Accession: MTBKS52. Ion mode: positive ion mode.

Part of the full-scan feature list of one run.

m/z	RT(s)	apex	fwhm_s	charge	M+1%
551.509	936	3.1e1	4	-	-
600.365	936	2.8e1	3	-	-
588.512	936	6.2e1	17	-	-
591.517	936	4.5e1	8	-	-
679.627	936	2.1e1	6	-	-
541.510	936	2.1e1	10	-	-
599.370	936	1.7e1	4	-	-
730.650	936	1.5e1	6	-	-
618.554	937	5.6e1	23	-	-
650.601	937	4.9e1	4	-	-
338.323	937	4.1e1	4	-	-
600.512	937	3.4e1	8	-	-
670.581	937	2.4e1	7	-	-
492.432	937	1.4e1	6	-	-
540.515	937	5.6e1	7	-	-
624.601	937	5.2e1	2	-	-
603.535	937	2.6e1	5	-	-
528.522	937	2.2e1	4	-	-
668.560	937	1.8e1	4	-	-
716.639	937	1.6e1	6	-	-
526.496	938	4.8e1	10	-	-
560.476	938	4.2e1	3	-	-
286.895	938	1.3e1	2	-	-
622.591	938	6.2e1	5	-	-
610.591	938	5.9e1	6	-	-
510.473	938	4.8e1	7	-	-
646.589	938	4.5e1	6	-	-
617.548	938	2.5e1	2	-	-
663.616	938	2.3e1	6	-	-
627.511	938	1.7e1	6	-	-
499.474	938	1.2e1	4	-	-
632.564	939	5.2e1	9	-	-
551.498	939	4.5e1	6	-	-
660.601	939	4.5e1	17	-	-
782.514	939	4.2e1	12	1	56
591.515	939	3.9e1	5	-	-
573.351	939	2.1e1	5	-	-
456.426	939	1.7e1	3	-	-
100.962	939	1.2e1	2	-	-
548.486	939	6.2e1	15	-	-
676.632	939	4.1e1	5	-	-
656.579	939	2.7e1	4	-	-
523.463	939	2.5e1	5	-	-
569.555	939	2.4e1	4	-	-
138.983	939	2.0e1	3	-	-
576.520	940	6.0e1	3	-	-
662.609	940	4.3e1	9	-	-
644.567	940	3.9e1	6	-	-
688.625	940	2.9e1	4	-	-
494.439	940	2.8e1	14	-	-
406.313	940	5.5e1	6	-	-
338.329	940	5.0e1	5	-	-
674.609	940	4.2e1	12	-	-
223.982	940	3.6e1	7	-	-
581.543	940	3.3e1	3	-	-
661.592	940	2.5e1	5	-	-
615.527	940	2.4e1	9	-	-
634.587	941	6.5e1	15	-	-
554.524	941	6.2e1	7	-	-
406.306	941	5.7e1	9	-	-
522.472	941	5.5e1	8	-	-
574.497	941	5.2e1	5	-	-
665.617	941	2.8e1	4	-	-
158.963	941	2.1e1	9	-	-
620.570	941	6.5e1	6	-	-
658.582	941	4.2e1	7	-	-
496.461	941	3.3e1	6	-	-
141.961	942	5.9e1	8	-	-
596.562	942	5.9e1	4	-	-
512.490	942	4.6e1	6	-	-
676.615	942	4.4e1	11	-	-
672.591	942	3.7e1	5	-	-
623.572	942	3.5e1	8	-	-
532.454	942	3.0e1	10	-	-
413.249	942	2.3e1	4	-	-
113.970	942	1.9e1	6	-	-
301.131	942	1.3e1	6	-	-
641.522	942	1.3e1	6	-	-
137.968	942	9.1e0	6	-	-
624.604	942	5.5e1	4	-	-
539.505	942	3.9e1	5	-	-
642.546	942	3.2e1	9	-	-
647.585	942	2.8e1	5	-	-
643.551	942	2.4e1	3	-	-
715.147	942	2.1e1	6	-	-
515.335	942	2.0e1	5	-	-
114.015	942	1.2e1	6	-	-
534.467	943	4.2e1	15	-	-
572.482	943	3.8e1	4	1	52
101.015	943	2.4e1	3	-	-
158.969	943	1.9e1	5	-	-
718.680	943	1.7e1	4	-	-
456.434	943	1.2e1	5	-	-
638.614	943	5.1e1	5	1	52
525.486	943	2.9e1	5	-	-
659.587	943	2.2e1	13	-	-
696.584	943	1.7e1	4	-	-
513.489	943	1.5e1	7	-	-
313.900	943	1.3e1	3	-	-
129.990	943	1.1e1	5	-	-
662.619	944	3.9e1	5	1	63
165.990	944	2.3e1	3	-	-
547.476	944	1.9e1	3	-	-
500.468	944	1.5e1	3	-	-
393.274	944	1.3e1	4	-	-
644.560	944	4.2e1	7	-	-
186.985	944	3.8e1	4	-	-
628.543	944	3.8e1	5	-	-
603.527	944	3.3e1	4	-	-
525.494	944	2.9e1	9	-	-
635.587	944	2.8e1	3	-	-
719.642	944	1.7e1	4	-	-
226.946	944	1.2e1	3	-	-
678.636	945	3.6e1	6	-	-
496.454	945	2.9e1	4	-	-
631.553	945	2.5e1	8	-	-
273.161	945	2.3e1	13	-	-
714.618	945	1.6e1	4	-	-
652.622	945	4.1e1	3	-	-
637.611	945	3.6e1	5	-	-
532.468	945	2.8e1	6	-	-
482.435	945	2.2e1	5	-	-
223.986	946	3.2e1	9	-	-
601.507	946	2.8e1	5	-	-
142.994	946	2.7e1	5	-	-
740.662	946	1.6e1	4	-	-
571.450	946	1.3e1	4	-	-
102.135	946	1.3e1	7	-	-
616.538	947	5.4e1	20	-	-
182.966	947	5.2e1	7	-	-
646.594	947	5.1e1	3	-	-
397.189	947	4.9e1	2	-	-
607.547	947	3.8e1	6	-	-
702.629	947	3.5e1	4	-	-
589.509	947	3.1e1	5	-	-
937.514	947	2.4e1	3	-	-
732.661	947	1.4e1	4	-	-
638.603	947	5.0e1	7	-	-
560.471	947	4.8e1	5	-	-
512.491	947	3.8e1	5	-	-
619.547	947	3.8e1	5	-	-
575.496	947	3.0e1	5	-	-
636.606	948	5.8e1	5	-	-
526.506	948	5.0e1	7	-	-
660.591	948	4.0e1	4	-	-
649.601	948	3.5e1	16	-	-
542.524	948	3.1e1	8	-	-
651.596	948	2.8e1	4	-	-
705.648	948	1.6e1	9	-	-
149.028	948	1.1e1	6	-	-
605.536	948	4.2e1	3	-	-
186.980	948	3.6e1	6	-	-
633.562	948	3.3e1	11	-	-
681.655	948	1.7e1	5	-	-
136.023	948	1.6e1	12	-	-
492.425	948	1.6e1	2	-	-
103.964	948	1.5e1	9	-	-
444.446	948	1.2e1	5	-	-
548.486	949	6.1e1	4	-	-
565.510	949	5.0e1	4	-	-
511.473	949	2.0e1	4	-	-
573.476	949	2.0e1	5	-	-
184.986	949	6.5e1	7	-	-
662.606	949	5.3e1	8	-	-
660.603	949	4.4e1	6	1	59
284.906	949	2.1e1	10	-	-
554.527	950	6.4e1	5	-	-
582.548	950	6.0e1	14	-	-
579.527	950	5.2e1	4	-	-
587.492	950	2.1e1	8	-	-
677.630	950	2.1e1	6	-	-
701.622	950	1.7e1	6	-	-
436.328	950	1.6e1	6	-	-
504.426	950	1.5e1	4	-	-
618.556	950	6.5e1	17	-	-
536.485	950	6.0e1	5	-	-
482.444	950	2.9e1	3	-	-
541.520	950	2.7e1	12	-	-
625.599	950	2.3e1	5	-	-
486.316	950	1.6e1	4	-	-
617.533	951	3.6e1	5	-	-
613.487	951	1.8e1	3	-	-
664.622	951	4.4e1	20	-	-
560.481	951	4.3e1	9	-	-
672.582	951	4.2e1	7	-	-
668.595	951	3.0e1	4	-	-
700.623	951	2.9e1	5	-	-
718.664	951	2.2e1	3	-	-
670.595	951	1.6e1	2	-	-
241.879	951	1.2e1	4	-	-
621.571	952	4.1e1	11	-	-
623.595	952	3.0e1	5	-	-
927.173	952	2.1e1	9	-	-
147.937	952	1.1e1	5	-	-
485.320	952	5.7e1	3	-	-
548.481	952	5.6e1	9	-	-
574.499	952	4.8e1	5	-	-
644.578	952	4.7e1	3	1	43
600.509	952	3.6e1	4	-	-
539.505	952	3.2e1	8	-	-
631.561	952	3.0e1	5	-	-
730.642	952	1.7e1	3	-	-
738.649	952	1.5e1	3	-	-
129.988	952	1.2e1	5	-	-
593.543	953	4.9e1	20	-	-
598.576	953	2.8e1	4	-	-
273.162	953	2.6e1	7	-	-
640.541	953	2.3e1	4	-	-
584.460	953	2.0e1	3	-	-
586.494	953	4.1e1	5	-	-
570.550	953	3.4e1	5	-	-
146.986	953	2.7e1	4	-	-
665.624	953	2.5e1	7	-	-
654.538	953	2.2e1	3	-	-
599.473	953	1.9e1	9	-	-
524.483	954	6.3e1	17	-	-
624.591	954	5.8e1	15	-	-
510.470	954	5.2e1	4	-	-
652.611	954	4.0e1	4	-	-
647.585	954	3.1e1	6	-	-
684.598	954	2.4e1	13	-	-
182.191	954	2.1e1	4	-	-
102.134	954	2.1e1	2	-	-
654.633	954	2.0e1	5	-	-
486.461	954	1.3e1	4	-	-
495.425	954	1.2e1	5	-	-
141.985	954	5.0e1	5	-	-
537.491	954	3.6e1	10	-	-
615.518	954	2.5e1	10	-	-
626.517	954	1.5e1	3	-	-
519.422	954	1.2e1	5	-	-
540.508	955	5.3e1	5	-	-
616.527	955	4.6e1	4	-	-
583.552	955	3.9e1	14	-	-
494.443	955	2.9e1	5	-	-
649.590	955	2.7e1	4	-	-
601.511	955	2.5e1	5	-	-
492.434	955	1.5e1	5	-	-
603.355	955	1.3e1	8	-	-
582.558	955	6.5e1	4	-	-
630.554	955	4.9e1	7	-	-
656.574	955	3.9e1	2	1	46
563.493	955	3.8e1	9	-	-
603.530	955	3.7e1	5	-	-
782.513	955	3.6e1	9	-	-
706.661	955	3.2e1	3	-	-
525.494	955	3.0e1	5	-	-
506.444	955	2.7e1	10	-	-
468.428	955	2.0e1	5	-	-
701.623	955	1.6e1	4	-	-
531.441	955	1.0e1	5	-	-
397.276	956	5.0e1	5	-	-
553.512	956	4.3e1	6	-	-
633.566	956	3.6e1	5	-	-
704.648	956	2.8e1	4	-	-
482.446	956	2.6e1	5	-	-
575.490	956	2.4e1	5	-	-
700.614	956	2.2e1	5	-	-
100.020	956	2.0e1	3	-	-
567.315	956	1.1e1	3	-	-
605.544	956	4.4e1	9	-	-
813.454	956	3.5e1	5	-	-
617.523	956	3.3e1	4	-	-
145.960	956	2.6e1	9	-	-
659.591	956	2.2e1	4	-	-
301.133	956	1.7e1	6	-	-
621.393	956	1.4e1	7	-	-
719.631	956	1.3e1	4	-	-
520.455	957	3.1e1	4	-	-
573.471	957	2.6e1	8	-	-
215.127	957	2.0e1	3	-	-
265.950	957	1.0e1	3	-	-
596.572	957	5.8e1	15	-	-
595.556	957	4.5e1	9	-	-
546.460	957	3.7e1	4	-	-
413.254	957	3.4e1	17	-	-
186.149	957	1.3e1	8	-	-
594.562	958	6.8e1	3	-	-
664.620	958	4.9e1	10	-	-
662.612	958	4.9e1	6	-	-
692.651	958	3.4e1	4	-	-
520.441	958	3.2e1	5	-	-
549.482	958	3.1e1	11	-	-
625.608	958	2.6e1	6	-	-
561.472	958	2.4e1	3	-	-
485.317	958	2.1e1	5	-	-
530.442	958	1.6e1	7	-	-
792.463	958	1.5e1	4	-	-
693.645	958	1.3e1	4	-	-
129.994	958	1.2e1	3	-	-
185.113	958	1.1e1	4	-	-
536.479	958	5.8e1	4	-	-
646.583	958	5.7e1	8	-	-
650.616	958	5.5e1	9	-	-
672.594	958	4.2e1	6	-	-
626.599	958	3.8e1	8	-	-
700.623	958	3.0e1	6	-	-
756.506	958	3.0e1	7	-	-
714.636	958	2.7e1	5	-	-
541.528	958	2.7e1	4	-	-
586.505	959	3.8e1	3	-	-
555.521	959	3.5e1	4	-	-
637.606	959	3.4e1	11	-	-
496.458	959	3.4e1	14	-	-
243.875	959	2.9e1	6	-	-
702.650	959	2.6e1	6	-	-
100.017	959	2.1e1	7	-	-
140.964	959	1.6e1	5	-	-
113.969	959	1.2e1	4	-	-
101.510	959	1.2e1	9	-	-
577.508	959	4.4e1	6	-	-
597.577	959	3.6e1	5	-	-
614.512	959	3.2e1	4	-	-
599.375	959	2.9e1	5	-	-
113.017	959	2.5e1	8	-	-
522.473	960	4.6e1	17	-	-
570.553	960	3.0e1	3	-	-
223.984	960	2.5e1	8	-	-
112.521	960	2.3e1	4	-	-
704.656	960	2.3e1	4	-	-
115.967	960	1.7e1	4	-	-
562.497	960	6.3e1	18	-	-
588.513	960	5.7e1	20	-	-
678.630	960	4.2e1	12	-	-
542.529	960	2.4e1	4	-	-
698.611	960	2.2e1	7	-	-
792.475	960	1.0e1	5	-	-
397.278	961	5.4e1	6	-	-
484.462	961	2.1e1	4	-	-
398.277	961	1.3e1	6	-	-
540.515	961	5.5e1	8	-	-
596.579	961	5.4e1	4	-	-
644.570	961	4.7e1	2	-	-
688.625	961	4.3e1	5	-	-
666.645	961	4.0e1	7	-	-
293.277	961	3.3e1	4	-	-
482.440	961	2.1e1	8	-	-
650.612	962	6.1e1	20	-	-
676.627	962	5.0e1	3	1	55
603.525	962	3.5e1	9	-	-
537.476	962	3.1e1	6	-	-
532.455	962	2.7e1	3	-	-
472.455	962	1.4e1	7	-	-
101.014	962	1.2e1	5	-	-
674.606	962	5.2e1	32	-	-
560.477	962	4.3e1	4	-	-
575.487	962	3.5e1	5	-	-
615.526	962	2.7e1	3	-	-
730.658	962	2.6e1	5	-	-
523.470	962	2.2e1	5	-	-
495.437	962	1.2e1	4	-	-
605.538	963	4.4e1	3	-	-
140.996	963	3.5e1	4	-	-
553.519	963	3.3e1	4	-	-
696.651	963	1.2e1	4	-	-
165.987	963	1.0e1	6	-	-
602.524	963	6.0e1	33	-	-
588.504	963	5.4e1	16	-	-
518.435	963	2.3e1	3	-	-
494.439	963	2.1e1	4	-	-
583.556	964	3.6e1	12	-	-
631.555	964	2.9e1	5	-	-
695.620	964	2.6e1	5	-	-
520.453	964	2.5e1	4	-	-
783.494	964	2.0e1	5	-	-
703.644	964	2.0e1	7	-	-
610.580	964	5.3e1	11	-	-
642.549	964	3.9e1	8	-	-
532.440	964	3.0e1	4	-	-
720.676	964	2.4e1	4	-	-
537.490	964	2.4e1	5	-	-
145.956	964	2.3e1	4	-	-
621.405	964	2.0e1	5	-	-
574.500	965	5.8e1	8	-	-
441.282	965	4.3e1	10	-	-
577.510	965	4.3e1	9	-	-
652.627	965	4.1e1	12	-	-
614.524	965	4.0e1	10	-	-
603.506	965	3.7e1	4	-	-
103.964	965	2.2e1	11	-	-
811.431	965	1.4e1	3	-	-
548.475	965	5.3e1	9	-	-
616.542	965	5.2e1	6	-	-
510.457	965	4.7e1	5	-	-
563.496	965	3.4e1	11	-	-
637.600	965	3.4e1	3	-	-
677.623	965	2.8e1	4	-	-
691.647	965	2.6e1	6	-	-
708.668	965	2.3e1	4	-	-
581.542	966	4.8e1	8	-	-
670.592	966	3.3e1	4	-	-
651.611	966	3.0e1	5	-	-
623.596	966	2.9e1	6	-	-
516.422	966	1.3e1	3	-	-
185.114	966	1.0e1	5	-	-
593.539	967	4.7e1	10	-	-
617.537	967	3.4e1	3	-	-
702.626	967	2.9e1	4	-	-
539.499	967	2.8e1	4	-	-
243.879	967	2.3e1	5	-	-
